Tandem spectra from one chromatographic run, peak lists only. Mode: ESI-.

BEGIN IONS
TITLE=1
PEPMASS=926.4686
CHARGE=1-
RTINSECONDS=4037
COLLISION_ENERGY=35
307.2921 10
308.3270 9
325.3098 49
543.4565 19
561.2698 12
795.4501 19
821.4551 74
839.4595 100
882.4843 25
908.3375 95
END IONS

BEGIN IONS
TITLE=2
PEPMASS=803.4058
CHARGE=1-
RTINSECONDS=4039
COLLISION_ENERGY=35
379.1600 3
397.2322 3
591.2343 7
609.3059 6
785.4721 100
END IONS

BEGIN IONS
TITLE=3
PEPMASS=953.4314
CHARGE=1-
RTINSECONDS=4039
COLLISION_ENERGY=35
774.5450 7
806.3907 29
832.3825 4
834.4450 43
864.4894 6
865.8410 14
866.4610 100
875.4647 5
892.4058 20
893.4610 54
END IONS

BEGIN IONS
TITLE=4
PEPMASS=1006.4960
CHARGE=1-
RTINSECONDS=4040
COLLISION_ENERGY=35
308.1551 100
423.2281 4
683.4828 5
697.4163 10
729.6531 7
919.0903 5
962.4753 7
983.0298 4
986.1296 14
988.3855 27
END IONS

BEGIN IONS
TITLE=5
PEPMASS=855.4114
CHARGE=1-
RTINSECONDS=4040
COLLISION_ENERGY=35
256.2053 14
492.2367 19
623.4921 4
724.4987 11
750.4371 5
768.4526 100
794.3900 8
810.9271 10
811.5379 16
837.2691 11
END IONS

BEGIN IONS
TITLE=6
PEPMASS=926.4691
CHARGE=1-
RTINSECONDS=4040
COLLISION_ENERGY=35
307.7673 11
325.2656 46
543.3473 13
544.3832 12
561.3566 13
795.5858 15
821.4132 71
839.4160 100
882.1880 22
908.5410 83
END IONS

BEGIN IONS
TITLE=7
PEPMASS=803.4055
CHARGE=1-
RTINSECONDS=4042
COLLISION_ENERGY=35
591.1680 9
609.1869 3
785.3806 100
END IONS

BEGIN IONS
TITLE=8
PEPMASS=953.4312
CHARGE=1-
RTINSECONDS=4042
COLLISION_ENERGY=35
774.4653 8
806.2638 19
832.5706 5
834.5181 35
864.2395 5
866.4283 100
875.5422 3
892.5422 17
893.5408 34
END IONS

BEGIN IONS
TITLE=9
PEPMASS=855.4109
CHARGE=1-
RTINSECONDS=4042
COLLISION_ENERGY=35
256.1909 18
474.1311 4
492.3302 12
606.3174 3
724.2895 6
750.7024 4
768.3713 100
794.4900 7
811.3654 23
837.2048 7
END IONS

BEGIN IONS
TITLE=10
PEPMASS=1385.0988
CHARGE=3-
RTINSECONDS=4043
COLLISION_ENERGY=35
1027.9686 13
1297.1442 27
1340.1887 100
1352.2836 17
1364.5791 14
1642.6316 17
END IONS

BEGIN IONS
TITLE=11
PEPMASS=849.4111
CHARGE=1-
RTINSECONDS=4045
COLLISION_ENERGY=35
430.9661 41
518.0116 60
539.4544 100
593.0574 42
695.1313 39
763.6085 83
767.7396 28
805.1865 61
811.4359 59
820.4242 30
END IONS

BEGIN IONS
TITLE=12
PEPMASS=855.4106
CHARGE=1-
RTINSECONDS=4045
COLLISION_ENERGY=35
256.1526 6
492.2628 17
536.2028 6
605.1492 6
623.1525 6
724.4254 11
768.3785 100
794.4817 7
811.3608 24
837.3915 9
END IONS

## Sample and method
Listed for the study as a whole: Petroselinum crispum, blank sample
MS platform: LTQ-FT (Thermo Fisher Scientific)
Sample: treatment: greenhouse grown, 34S labeled; cultivar: Paramount; tissue: shoot; organism: Petroselinum crispum
Project: LC-MS analysis of parsley
